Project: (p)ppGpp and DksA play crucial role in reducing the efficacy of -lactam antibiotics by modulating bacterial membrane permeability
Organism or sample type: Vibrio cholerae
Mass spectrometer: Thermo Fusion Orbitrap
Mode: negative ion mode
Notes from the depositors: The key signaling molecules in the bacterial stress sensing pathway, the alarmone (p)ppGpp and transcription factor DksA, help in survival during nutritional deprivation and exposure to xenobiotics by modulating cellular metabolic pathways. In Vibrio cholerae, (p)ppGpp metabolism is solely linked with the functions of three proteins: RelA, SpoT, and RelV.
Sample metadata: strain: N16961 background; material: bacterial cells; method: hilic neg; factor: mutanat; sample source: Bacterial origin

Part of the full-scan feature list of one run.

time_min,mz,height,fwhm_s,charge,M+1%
2.21,186.9829,1.7e4,30,-,-
2.21,367.2437,1.5e4,28,-,-
2.21,131.0712,1.4e4,18,-,-
2.21,145.0869,1.3e4,21,-,-
2.21,130.0508,1.3e4,18,-,-
2.21,171.0662,1.2e4,14,-,-
2.21,395.2749,1.1e4,18,-,-
2.21,135.0450,1.1e4,9,-,-
2.21,172.0979,6.7e3,23,-,-
2.21,183.1026,5.7e3,14,-,-
2.24,184.9858,4.8e4,32,-,-
2.24,166.8353,3.2e4,9,-,-
2.24,115.9205,3.2e4,5,-,-
2.24,142.0508,3.0e4,20,-,-
2.24,186.8286,2.6e4,18,-,-
2.24,600.3902,2.6e4,11,-,-
2.24,222.9681,2.5e4,11,-,-
2.24,265.1326,2.4e4,9,-,-
2.24,177.0403,2.2e4,14,-,-
2.24,158.0822,2.2e4,21,-,-
2.24,241.1195,2.1e4,12,-,-
2.24,324.0232,2.1e4,7,-,-
2.24,245.0604,1.8e4,9,-,-
2.24,166.9837,1.6e4,9,-,-
2.24,262.0392,1.5e4,7,-,-
2.24,300.1930,1.5e4,12,-,-
2.24,316.0820,1.5e4,12,-,-
2.24,329.1528,1.4e4,51,-,-
2.24,157.0141,1.3e4,62,-,-
2.24,166.9752,1.2e4,32,-,-
2.24,199.0725,1.1e4,7,-,-
2.24,297.2437,1.1e4,153,-,-
2.24,112.9991,1.1e4,18,-,-
2.24,153.0192,1.1e4,9,-,-
2.24,292.0707,9.7e3,12,-,-
2.24,214.0489,9.6e3,16,-,-
2.24,141.0191,9.3e3,11,-,-
2.24,156.0665,6.9e3,27,-,-
2.24,192.9586,6.7e3,23,-,-
2.24,127.0763,6.6e3,18,-,-
